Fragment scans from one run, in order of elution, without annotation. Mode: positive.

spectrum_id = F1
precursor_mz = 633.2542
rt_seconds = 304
• 229.0962: 541
• 255.1107: 1326
• 283.1083: 538
• 284.1183: 453
• 286.1288: 867
• 287.1349: 625
• 299.1379: 10000
• 300.1420: 1904
• 301.1184: 1354
• 315.1355: 493
• 317.1120: 408
• 327.1330: 920
• 399.1512: 441
• 411.1524: 529
• 427.1501: 989
• 428.1516: 450
• 429.1658: 1262
• 633.2549: 2583

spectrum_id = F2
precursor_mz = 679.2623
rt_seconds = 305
• 115.0400: 1088
• 129.0998: 944
• 161.0706: 828
• 187.0865: 1223
• 188.0681: 3708
• 205.0971: 1956
• 233.0900: 2051
• 269.0871: 1182
• 287.1284: 917
• 297.0825: 1597
• 315.1328: 6201
• 316.1349: 1547
• 329.1137: 10000
• 330.1158: 2590
• 347.1252: 832
• 457.1652: 1201
• 458.1697: 1034
• 645.2487: 845

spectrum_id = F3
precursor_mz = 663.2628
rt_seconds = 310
• 162.0525: 1714
• 187.0828: 1650
• 188.0684: 5112
• 190.0848: 2610
• 205.0979: 3918
• 233.0871: 2617
• 255.1117: 3435
• 271.1014: 1686
• 299.1384: 7915
• 301.1196: 3840
• 313.1508: 2710
• 315.0996: 5557
• 315.1281: 10000
• 316.1345: 1877
• 327.1331: 2048
• 333.1102: 1700
• 513.2137: 1736
• 529.2103: 1700

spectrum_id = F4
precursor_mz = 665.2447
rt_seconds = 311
• 187.0878: 1559
• 188.0685: 3381
• 205.0947: 3865
• 229.0944: 2517
• 232.0845: 1654
• 233.0920: 4194
• 250.1381: 1531
• 283.1097: 1542
• 291.0937: 1643
• 299.1386: 7422
• 300.1411: 2047
• 313.1544: 4587
• 315.0969: 10000
• 315.1343: 6782
• 316.0958: 2642
• 492.3609: 2434
• 511.1907: 1459
• 529.2119: 2283

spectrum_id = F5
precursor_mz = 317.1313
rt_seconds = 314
• 135.0921: 2102
• 146.0606: 1686
• 163.0854: 4255
• 187.0860: 1825
• 188.0947: 1458
• 189.1012: 1774
• 191.0815: 1958
• 197.1080: 1333
• 211.1258: 2378
• 212.1302: 3005
• 225.1030: 4250
• 229.0946: 1377
• 239.1171: 2094
• 240.1221: 2341
• 271.1442: 2615
• 284.1158: 1781
• 299.1387: 10000
• 300.1393: 2125

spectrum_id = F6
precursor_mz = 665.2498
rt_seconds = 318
• 188.0718: 1312
• 205.0969: 675
• 233.0922: 1620
• 255.1127: 967
• 271.1031: 908
• 299.1386: 10000
• 300.1432: 2104
• 301.1208: 703
• 301.1432: 623
• 313.1504: 3716
• 314.1568: 1015
• 315.0971: 1604
• 315.1347: 1752
• 316.1341: 508
• 329.1097: 793
• 341.1096: 564
• 441.1685: 997
• 528.2194: 482

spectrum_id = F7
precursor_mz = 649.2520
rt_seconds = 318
• 231.1075: 3223
• 255.1104: 2974
• 283.1055: 3008
• 299.1364: 10000
• 300.1462: 2070
• 301.1166: 6333
• 302.1205: 2598
• 313.1214: 1589
• 315.0976: 1830
• 319.1214: 2346
• 331.1276: 2441
• 341.1139: 3665
• 359.1218: 4231
• 441.1646: 2386
• 443.1790: 3184
• 444.1867: 1854
• 528.2369: 2808
• 531.2244: 2220

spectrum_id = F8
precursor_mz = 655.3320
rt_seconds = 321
• 180.1003: 1422
• 257.1275: 693
• 301.1524: 4302
• 302.1581: 723
• 303.1335: 1292
• 328.1481: 770
• 329.1480: 1086
• 366.1186: 714
• 385.1758: 729
• 415.1861: 950
• 441.1639: 723
• 443.1813: 6396
• 444.1881: 1443
• 445.1967: 4873
• 446.2041: 988
• 528.2344: 684
• 530.2487: 10000
• 531.2531: 2539

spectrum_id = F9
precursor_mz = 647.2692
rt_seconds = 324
• 148.0733: 298
• 190.0848: 1064
• 191.0867: 287
• 255.1153: 495
• 271.1088: 548
• 271.1421: 556
• 286.1271: 326
• 299.1383: 10000
• 300.1409: 2605
• 301.1131: 456
• 301.1441: 421
• 303.1331: 299
• 313.1510: 729
• 315.1014: 387
• 327.1295: 652
• 359.1645: 808
• 441.1595: 1069
• 443.1847: 394

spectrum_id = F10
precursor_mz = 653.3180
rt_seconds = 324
• 255.1106: 1024
• 285.1237: 892
• 299.1376: 6260
• 300.1433: 1555
• 301.1179: 1316
• 313.1593: 820
• 326.1241: 948
• 327.1303: 1716
• 411.1548: 892
• 413.1675: 1266
• 441.1649: 7070
• 442.1685: 1665
• 443.1804: 4658
• 444.1824: 1450
• 445.1949: 668
• 528.2342: 10000
• 529.2371: 3005
• 530.2469: 1101

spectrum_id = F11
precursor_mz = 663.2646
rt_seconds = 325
• 188.0691: 1198
• 205.0987: 583
• 229.1011: 504
• 255.1134: 782
• 271.1386: 587
• 283.1097: 921
• 284.1142: 1027
• 299.1373: 10000
• 300.1461: 1294
• 313.1535: 5020
• 314.1553: 907
• 315.0947: 853
• 315.1303: 1404
• 413.1699: 606
• 441.1646: 2297
• 442.1650: 646
• 513.2064: 527
• 527.2283: 668

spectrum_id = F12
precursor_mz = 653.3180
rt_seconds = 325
• 210.1114: 1533
• 255.1172: 1378
• 299.1387: 9961
• 300.1403: 2126
• 301.1138: 1566
• 301.1552: 1721
• 313.1566: 1328
• 326.1256: 1448
• 327.1302: 2847
• 413.1693: 1876
• 441.1625: 10000
• 442.1655: 3218
• 443.1790: 7324
• 444.1865: 2064
• 445.1945: 2764
• 528.2347: 8442
• 529.2402: 3765
• 530.2441: 3218

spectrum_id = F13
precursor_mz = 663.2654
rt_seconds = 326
• 188.0687: 1024
• 190.0862: 1035
• 233.0901: 1048
• 255.1111: 2783
• 283.1127: 1437
• 284.1155: 1552
• 285.1247: 1497
• 299.1368: 7607
• 300.1419: 1500
• 313.1531: 10000
• 314.1588: 1631
• 315.1314: 4055
• 316.1364: 2332
• 317.1467: 988
• 329.1141: 1018
• 333.1449: 1100
• 441.1629: 6045
• 459.1753: 1965

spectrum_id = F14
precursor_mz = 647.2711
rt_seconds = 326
• 115.0377: 395
• 148.0736: 438
• 190.0831: 485
• 229.0936: 385
• 255.1120: 641
• 285.1202: 645
• 286.1271: 558
• 299.1377: 10000
• 300.1407: 1104
• 301.1196: 986
• 313.1528: 851
• 327.1310: 759
• 329.1483: 468
• 331.1310: 483
• 425.1666: 481
• 441.1630: 1501
• 443.1803: 819
• 647.2745: 1604

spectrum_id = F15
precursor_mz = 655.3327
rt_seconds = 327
• 299.1412: 2688
• 301.1549: 10000
• 302.1527: 1700
• 303.1323: 1322
• 327.1346: 1097
• 328.1431: 1493
• 329.1449: 1781
• 399.1929: 965
• 413.1718: 1373
• 415.1858: 1327
• 441.1633: 2488
• 443.1782: 9863
• 444.1894: 2603
• 445.1929: 6299
• 446.1981: 2010
• 528.2291: 2343
• 530.2486: 9497
• 531.2503: 3728

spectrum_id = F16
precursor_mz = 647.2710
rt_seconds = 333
• 190.0853: 913
• 205.0962: 880
• 255.1108: 1002
• 271.1430: 403
• 283.1089: 478
• 285.1227: 424
• 286.1302: 556
• 299.1376: 10000
• 300.1413: 1918
• 301.1167: 824
• 313.1522: 1041
• 327.1335: 800
• 329.1469: 599
• 331.1287: 469
• 441.1643: 1393
• 442.1664: 453
• 443.1790: 1128
• 647.2704: 2318

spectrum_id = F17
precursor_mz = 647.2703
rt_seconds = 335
• 190.0850: 701
• 205.0963: 659
• 255.1120: 942
• 271.1427: 339
• 283.1070: 330
• 285.1223: 434
• 286.1295: 542
• 299.1376: 10000
• 300.1411: 1926
• 301.1172: 899
• 327.1323: 944
• 329.1473: 516
• 331.1281: 395
• 413.1683: 443
• 441.1646: 1282
• 442.1683: 345
• 443.1799: 1134
• 647.2702: 2766

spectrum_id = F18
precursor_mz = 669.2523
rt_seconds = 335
• 256.0822: 2271
• 277.1296: 942
• 299.1372: 1443
• 321.1230: 3013
• 322.1293: 2192
• 349.1161: 1570
• 351.1280: 1117
• 371.1165: 2942
• 372.1271: 1039
• 391.1673: 1099
• 419.1586: 5410
• 420.1572: 1619
• 463.1432: 2681
• 464.1542: 6011
• 465.1629: 10000
• 466.1660: 2500
• 496.3984: 1214
• 622.0377: 1981

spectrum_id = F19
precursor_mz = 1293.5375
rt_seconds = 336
• 205.0959: 274
• 299.1377: 2269
• 300.1420: 630
• 301.1174: 366
• 301.1499: 268
• 313.1530: 243
• 327.1263: 282
• 416.2068: 284
• 441.1645: 654
• 443.1797: 673
• 465.1598: 438
• 514.2134: 247
• 647.1912: 1041
• 647.2712: 10000
• 648.2732: 3596
• 649.2832: 671
• 650.2655: 307
• 669.2471: 718

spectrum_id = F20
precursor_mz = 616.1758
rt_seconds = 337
• 189.0990: 778
• 255.1167: 1035
• 285.1041: 771
• 287.1324: 869
• 299.1419: 1368
• 300.1329: 1459
• 311.1360: 764
• 313.1232: 1160
• 313.1574: 2759
• 314.1602: 2856
• 315.1368: 869
• 420.1585: 869
• 441.3420: 757
• 462.1634: 1265
• 478.1969: 1342
• 557.1647: 6768
• 558.1668: 3093
• 616.1777: 10000

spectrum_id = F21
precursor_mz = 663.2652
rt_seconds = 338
• 110.0615: 914
• 192.1012: 1141
• 215.1797: 662
• 225.1626: 737
• 229.1593: 798
• 243.1761: 641
• 299.1390: 3354
• 300.1419: 1365
• 315.0945: 680
• 321.2575: 1794
• 329.1111: 721
• 329.1484: 662
• 339.2657: 5493
• 340.2710: 2180
• 448.3196: 10000
• 449.3235: 4844
• 450.3245: 903
• 466.3297: 1456

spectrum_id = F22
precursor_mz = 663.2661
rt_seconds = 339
• 110.0565: 973
• 188.0703: 1660
• 205.0994: 1129
• 233.0945: 1324
• 271.1038: 961
• 283.1039: 1107
• 299.1389: 10000
• 300.1410: 2734
• 301.1474: 1627
• 313.1558: 1526
• 315.0972: 1174
• 329.1097: 2180
• 329.1473: 2068
• 339.2646: 1179
• 448.3234: 2632
• 449.3098: 950
• 457.2015: 1073
• 487.3671: 995

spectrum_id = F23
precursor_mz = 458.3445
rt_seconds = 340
• 85.0277: 2472
• 95.0778: 541
• 135.1133: 689
• 139.1098: 797
• 144.0988: 1113
• 161.1327: 609
• 177.1649: 558
• 195.1783: 575
• 233.2238: 884
• 251.2321: 1813
• 279.2321: 1110
• 297.1975: 508
• 297.2446: 515
• 315.2507: 4438
• 316.2553: 1257
• 353.2724: 854
• 354.2704: 474
• 458.3483: 10000

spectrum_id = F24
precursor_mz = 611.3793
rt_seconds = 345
• 147.1163: 202
• 180.1006: 5518
• 181.1046: 573
• 194.1164: 10000
• 195.1210: 1414
• 255.2095: 1829
• 256.2125: 488
• 285.1250: 234
• 301.1525: 237

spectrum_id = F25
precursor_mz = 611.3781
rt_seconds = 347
• 137.0580: 1077
• 147.1180: 790
• 180.1001: 7520
• 194.1160: 10000
• 195.1186: 1388
• 255.2134: 909
• 256.2268: 585
• 287.1406: 622
• 297.1170: 2190
• 311.1396: 995
• 313.1519: 2184
• 314.1599: 1120
• 339.1775: 1935
• 373.1609: 847
• 399.3255: 828
• 557.3491: 853
• 597.2722: 952
• 598.2771: 672

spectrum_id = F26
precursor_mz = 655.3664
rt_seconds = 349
• 165.0907: 1469
• 205.1200: 703
• 285.1223: 216
• 337.1621: 399
• 339.1756: 10000
• 340.1830: 1494
• 341.1869: 317
• 426.3422: 216
• 437.1945: 233
• 443.3511: 306
• 473.1625: 295
• 619.2541: 659
• 620.2548: 607

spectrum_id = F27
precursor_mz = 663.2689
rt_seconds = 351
• 231.1125: 6792
• 233.0887: 2023
• 255.1115: 10000
• 256.1171: 1721
• 283.1054: 4666
• 299.1385: 6196
• 301.1185: 2676
• 313.1528: 9043
• 314.1556: 1658
• 315.1342: 9946
• 316.1366: 2773
• 329.1199: 1483
• 333.1449: 3093
• 341.1122: 2446
• 373.1384: 3279
• 527.2249: 2227
• 545.2411: 3188
• 546.2266: 1740

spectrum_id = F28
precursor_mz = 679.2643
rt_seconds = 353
• 188.0704: 2864
• 205.0951: 1215
• 232.0845: 704
• 233.0916: 2290
• 255.1097: 792
• 269.0916: 1109
• 269.1277: 945
• 284.1142: 631
• 297.1190: 1044
• 301.1523: 2030
• 313.1518: 2817
• 315.0977: 4219
• 316.1005: 895
• 329.1490: 10000
• 330.1521: 1753
• 333.1052: 720
• 455.1761: 704
• 543.2220: 812

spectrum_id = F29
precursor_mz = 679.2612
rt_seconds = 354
• 188.0693: 2595
• 205.0961: 1327
• 232.0837: 1022
• 233.0921: 2878
• 269.0903: 880
• 269.1287: 1422
• 291.0962: 1196
• 297.1255: 1182
• 301.1538: 2253
• 313.1501: 2371
• 315.0965: 5811
• 316.0986: 1232
• 329.1485: 10000
• 330.1544: 2316
• 355.1243: 744
• 542.2080: 875
• 543.2253: 1393
• 601.2286: 947

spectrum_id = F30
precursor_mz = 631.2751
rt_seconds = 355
• 225.1082: 583
• 239.1164: 862
• 255.1118: 5728
• 256.1178: 1202
• 283.1073: 3447
• 284.1146: 1008
• 285.1206: 818
• 297.1237: 991
• 299.1378: 9888
• 300.1413: 1691
• 301.1140: 1691
• 313.1533: 10000
• 314.1529: 2148
• 315.1343: 2512
• 327.1359: 715
• 341.1433: 911
• 441.1678: 753
• 631.2781: 2195

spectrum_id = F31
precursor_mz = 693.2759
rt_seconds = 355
• 115.0387: 556
• 161.0670: 503
• 162.0933: 418
• 188.0712: 1917
• 189.0702: 447
• 213.0966: 514
• 233.0901: 903
• 253.1040: 503
• 256.1238: 524
• 269.0921: 895
• 269.1299: 1006
• 297.1249: 1665
• 301.1546: 1375
• 329.1137: 4678
• 329.1481: 10000
• 330.1156: 1053
• 330.1495: 1467
• 471.1764: 728

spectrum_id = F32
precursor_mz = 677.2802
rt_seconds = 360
• 115.0361: 587
• 136.0748: 626
• 188.0691: 1046
• 205.0988: 638
• 207.1133: 632
• 233.0885: 1161
• 299.1384: 10000
• 300.1413: 1149
• 313.1547: 6938
• 314.1568: 1418
• 315.0987: 1063
• 327.1383: 748
• 329.1118: 1865
• 329.1503: 1425
• 351.1757: 9150
• 352.1759: 1681
• 413.1664: 620
• 441.1668: 1559

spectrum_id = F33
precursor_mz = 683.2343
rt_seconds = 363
• 211.0573: 750
• 252.0843: 437
• 254.0649: 7466
• 255.0696: 1588
• 284.0776: 694
• 327.0938: 607
• 329.1418: 416
• 336.1061: 666
• 351.1345: 1405
• 458.1605: 454
• 479.0624: 548
• 479.1422: 10000
• 480.1526: 2025
• 481.1442: 989
• 622.0236: 756
• 623.2106: 586
• 624.2169: 531
• 683.2298: 6929

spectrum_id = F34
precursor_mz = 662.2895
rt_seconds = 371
• 190.0858: 640
• 205.0960: 568
• 255.1116: 1213
• 283.1073: 379
• 299.1358: 390
• 300.1457: 714
• 313.1534: 10000
• 314.1570: 2395
• 315.1337: 869
• 329.1481: 368
• 331.1282: 473
• 340.1403: 381
• 341.1479: 836
• 427.1856: 479
• 455.1805: 1478
• 456.1849: 428
• 457.1946: 1096
• 662.2883: 1143

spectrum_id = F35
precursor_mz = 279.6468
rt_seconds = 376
• 98.9820: 1075
• 100.9893: 689
• 104.1050: 2118
• 112.9903: 1552
• 124.9995: 4758
• 136.9289: 2383
• 154.9394: 786
• 166.0610: 760
• 172.9510: 2344
• 181.0268: 1809
• 184.0715: 10000
• 190.9613: 3040
• 198.9636: 1752
• 216.9787: 4456
• 228.9797: 889
• 239.9954: 753
• 240.0962: 1719
• 257.1055: 1179

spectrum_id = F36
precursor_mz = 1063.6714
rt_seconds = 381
• 104.1063: 2722
• 184.0723: 4871
• 185.0757: 339
• 258.1088: 209
• 483.2478: 947
• 484.2506: 267
• 502.3280: 547
• 520.3384: 10000
• 521.3418: 2600
• 522.3438: 431
• 526.3274: 507
• 542.3201: 2083
• 543.3231: 678
• 544.3383: 9419
• 545.3415: 2620
• 546.3440: 418
• 1061.6499: 240
• 1063.6718: 1555

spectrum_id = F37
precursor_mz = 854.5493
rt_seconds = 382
• 104.1061: 3115
• 146.9814: 429
• 337.2730: 236
• 483.2468: 8096
• 484.2503: 1987
• 485.2567: 425
• 542.3201: 10000
• 543.3238: 2737
• 544.3290: 436

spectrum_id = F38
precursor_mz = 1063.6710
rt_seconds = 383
• 104.1057: 7095
• 159.0746: 545
• 184.0735: 5312
• 483.2425: 2588
• 484.2493: 1084
• 503.3291: 539
• 520.2741: 622
• 520.3394: 10000
• 521.3382: 2778
• 526.3228: 914
• 542.3193: 6553
• 543.3280: 2708
• 544.3398: 7817
• 545.2645: 473
• 545.3426: 2174
• 546.3531: 886
• 566.3253: 1140
• 1063.6569: 638

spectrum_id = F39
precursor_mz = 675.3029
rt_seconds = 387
• 104.1083: 1418
• 184.0719: 1351
• 190.0844: 989
• 205.0941: 1121
• 241.1323: 1290
• 255.1136: 2037
• 283.1045: 1016
• 313.1540: 7515
• 314.1581: 2285
• 315.1327: 1168
• 315.1696: 995
• 327.1688: 10000
• 328.1732: 1917
• 329.1136: 995
• 329.1475: 1063
• 469.1941: 1395
• 471.2143: 1229
• 675.3038: 2854

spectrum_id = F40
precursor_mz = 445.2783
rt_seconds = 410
• 121.0643: 869
• 123.0786: 1367
• 141.0547: 1422
• 149.0589: 1603
• 151.0743: 2825
• 167.0695: 4226
• 169.0478: 3354
• 169.0848: 1500
• 177.0557: 614
• 179.0680: 710
• 193.0478: 644
• 195.0637: 10000
• 196.0669: 1091
• 197.0788: 1320
• 213.0729: 771
• 223.0593: 5444
• 224.0594: 548
• 241.0691: 2147

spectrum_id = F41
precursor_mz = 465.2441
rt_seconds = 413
• 105.0643: 523
• 133.1033: 615
• 151.0356: 530
• 154.0547: 589
• 154.1195: 536
• 161.1033: 543
• 169.0484: 713
• 174.1395: 641
• 184.0675: 916
• 228.9769: 785
• 241.0725: 615
• 245.1551: 994
• 292.2964: 1393
• 293.2907: 765
• 310.3087: 1478
• 391.1824: 785
• 409.1783: 1118
• 465.2447: 10000

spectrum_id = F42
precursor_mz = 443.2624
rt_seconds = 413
• 123.0783: 536
• 125.0215: 496
• 149.0549: 797
• 150.0641: 645
• 151.0379: 1654
• 152.0422: 402
• 165.0525: 681
• 167.0735: 434
• 179.0326: 9248
• 180.0378: 1082
• 184.0737: 460
• 193.0479: 1553
• 195.0628: 2124
• 211.0598: 1223
• 221.0424: 10000
• 222.0482: 1198
• 223.0601: 836
• 239.0519: 807

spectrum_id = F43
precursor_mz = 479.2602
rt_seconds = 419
• 97.0180: 568
• 104.1060: 740
• 109.1059: 589
• 125.0008: 1337
• 184.0757: 1696
• 189.0842: 575
• 228.9731: 553
• 263.2395: 654
• 321.2533: 589
• 341.3000: 1200
• 355.0982: 589
• 391.1809: 596
• 405.1853: 1078
• 423.2057: 690
• 477.2809: 4590
• 479.2627: 10000

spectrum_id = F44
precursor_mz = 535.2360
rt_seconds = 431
• 99.9901: 380
• 184.0738: 2666
• 185.0728: 498
• 198.1935: 393
• 459.2439: 366
• 499.2693: 453
• 533.2322: 430
• 533.3652: 416
• 535.2334: 10000

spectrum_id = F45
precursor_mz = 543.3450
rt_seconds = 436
• 104.1067: 3162
• 146.9796: 1854
• 184.0746: 1383
• 185.0756: 232
• 216.9779: 646
• 320.1454: 316
• 341.3030: 2634
• 350.1860: 216
• 408.2329: 562
• 487.2777: 10000
• 488.2839: 730
• 506.2975: 316
• 506.3618: 1060

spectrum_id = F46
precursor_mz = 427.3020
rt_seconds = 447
• 162.9467: 488
• 184.0702: 1128
• 216.9777: 1744
• 264.2652: 616
• 345.2183: 581
• 363.2192: 535
• 420.3079: 518
• 427.3034: 10000

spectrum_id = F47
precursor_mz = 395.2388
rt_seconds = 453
• 119.0829: 297
• 129.0705: 210
• 171.0536: 244
• 184.0397: 240
• 184.0723: 2418
• 185.0765: 242
• 236.2406: 267
• 262.2513: 438
• 264.2707: 465
• 285.1798: 338
• 303.1833: 688
• 315.2609: 205
• 317.1833: 320
• 321.2009: 207
• 322.1999: 205
• 337.1781: 299
• 393.2256: 1368
• 395.2375: 10000

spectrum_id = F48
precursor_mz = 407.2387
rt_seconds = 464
• 79.0565: 199
• 86.0964: 338
• 124.9999: 946
• 173.0929: 175
• 175.1427: 153
• 184.0718: 7378
• 185.0789: 325
• 201.0897: 317
• 262.2524: 1436
• 263.2592: 458
• 264.2693: 2172
• 265.2678: 343
• 295.1948: 185
• 331.2187: 203
• 351.1776: 374
• 407.2413: 10000

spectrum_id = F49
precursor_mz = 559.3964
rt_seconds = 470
• 96.0894: 419
• 105.0675: 460
• 109.0994: 465
• 161.1247: 520
• 184.0726: 2627
• 197.1873: 861
• 198.1951: 368
• 225.1858: 626
• 240.0978: 640
• 264.2653: 667
• 335.2113: 382
• 337.2357: 1022
• 338.2377: 704
• 431.2953: 432
• 541.3983: 543
• 543.4023: 428
• 557.3788: 3479
• 559.3953: 10000

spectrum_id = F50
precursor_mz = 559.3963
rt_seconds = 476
• 89.0652: 170
• 95.0865: 148
• 104.1087: 177
• 115.0574: 150
• 165.1290: 163
• 173.0894: 157
• 177.0196: 150
• 177.1043: 148
• 184.0768: 214
• 189.1323: 161
• 245.2243: 216
• 279.1304: 184
• 289.2857: 145
• 337.2397: 173
• 431.2756: 377
• 542.3943: 177
• 557.3831: 790
• 559.3951: 10000

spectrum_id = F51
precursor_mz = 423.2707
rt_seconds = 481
• 86.0930: 241
• 91.0319: 356
• 109.0668: 318
• 123.1191: 272
• 124.9989: 327
• 147.1168: 568
• 184.0722: 1179
• 185.0489: 226
• 192.9063: 244
• 197.0766: 229
• 215.1787: 295
• 253.0483: 258
• 310.0810: 221
• 367.2010: 651
• 368.1977: 232
• 423.2695: 10000

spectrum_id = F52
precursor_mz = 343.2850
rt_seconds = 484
• 98.9826: 853
• 124.9968: 1423
• 184.0721: 10000
• 185.0743: 1078
• 220.0882: 514
• 256.2621: 652
• 264.2660: 5952
• 265.2694: 1718

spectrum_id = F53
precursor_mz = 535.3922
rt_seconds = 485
• 104.1052: 831
• 159.1140: 565
• 163.0892: 546
• 184.0712: 3853
• 216.1848: 609
• 219.1331: 876
• 253.1434: 704
• 282.2785: 781
• 283.1879: 1403
• 307.1080: 730
• 311.2109: 742
• 335.2566: 635
• 339.2480: 10000
• 340.2688: 635
• 373.2782: 628
• 391.2819: 812
• 533.3781: 1815
• 535.3946: 1586

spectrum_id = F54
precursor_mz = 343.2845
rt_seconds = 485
• 86.0971: 780
• 98.9834: 576
• 104.1101: 530
• 124.9969: 2910
• 184.0735: 10000
• 185.0712: 722
• 264.2676: 5093
• 265.2753: 897

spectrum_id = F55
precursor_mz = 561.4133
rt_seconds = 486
• 158.1563: 421
• 175.1455: 411
• 184.0717: 1958
• 189.0031: 607
• 237.0886: 392
• 247.1629: 632
• 281.1689: 876
• 337.2342: 2262
• 338.2323: 798
• 339.2456: 1096
• 340.2555: 597
• 367.1924: 1307
• 475.8614: 387
• 559.3268: 387
• 559.3947: 3318
• 559.5059: 494
• 561.4144: 10000

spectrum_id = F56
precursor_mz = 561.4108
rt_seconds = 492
• 184.0725: 480
• 245.1568: 127
• 247.1644: 134
• 264.2671: 166
• 281.1703: 802
• 283.1879: 197
• 337.2326: 1376
• 338.2383: 252
• 339.2486: 905
• 340.2517: 318
• 478.3235: 196
• 543.3865: 131
• 544.4047: 151
• 558.3904: 183
• 559.3434: 206
• 559.3926: 1479
• 559.5110: 201
• 561.4096: 10000

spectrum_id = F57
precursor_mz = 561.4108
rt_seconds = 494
• 184.0742: 220
• 203.0075: 138
• 247.1682: 108
• 281.1707: 479
• 283.1821: 139
• 337.2346: 1245
• 338.2363: 452
• 339.2458: 453
• 478.3195: 204
• 543.3955: 404
• 544.4000: 202
• 545.4292: 138
• 558.3895: 226
• 559.1225: 185
• 559.3406: 143
• 559.4004: 925
• 559.5110: 194
• 561.4117: 10000

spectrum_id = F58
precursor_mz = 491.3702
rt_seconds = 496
• 109.1008: 402
• 131.0868: 307
• 151.1118: 275
• 184.0699: 342
• 197.0982: 307
• 264.2729: 279
• 271.0957: 416
• 381.1841: 286
• 381.2089: 346
• 429.3783: 303
• 491.3690: 10000

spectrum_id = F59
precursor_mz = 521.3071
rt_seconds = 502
• 124.9974: 137
• 151.0748: 179
• 179.0667: 132
• 184.0713: 2512
• 185.0766: 217
• 195.0644: 270
• 213.0711: 208
• 223.0591: 270
• 224.0638: 171
• 273.0172: 188
• 318.1759: 160
• 347.1878: 146
• 447.2333: 151
• 465.2453: 1393
• 466.2474: 345
• 467.2645: 291
• 519.3589: 201
• 521.3064: 10000

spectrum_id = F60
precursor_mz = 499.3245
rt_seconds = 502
• 121.0629: 1223
• 141.0525: 1310
• 149.0607: 1322
• 151.0416: 1334
• 151.0743: 3032
• 167.0692: 1112
• 179.0335: 10000
• 179.0691: 1698
• 180.0352: 1130
• 184.0709: 2137
• 193.0509: 3936
• 195.0647: 4788
• 213.0716: 1155
• 221.0442: 9585
• 222.0503: 1415
• 223.0588: 1631
• 241.0666: 1562
• 264.2635: 1155

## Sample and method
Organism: Homo sapiens
Acquired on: maXis
Study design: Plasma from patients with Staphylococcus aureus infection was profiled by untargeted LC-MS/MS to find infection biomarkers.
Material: plasma
Data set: S aureus infection biomarkers
MassIVE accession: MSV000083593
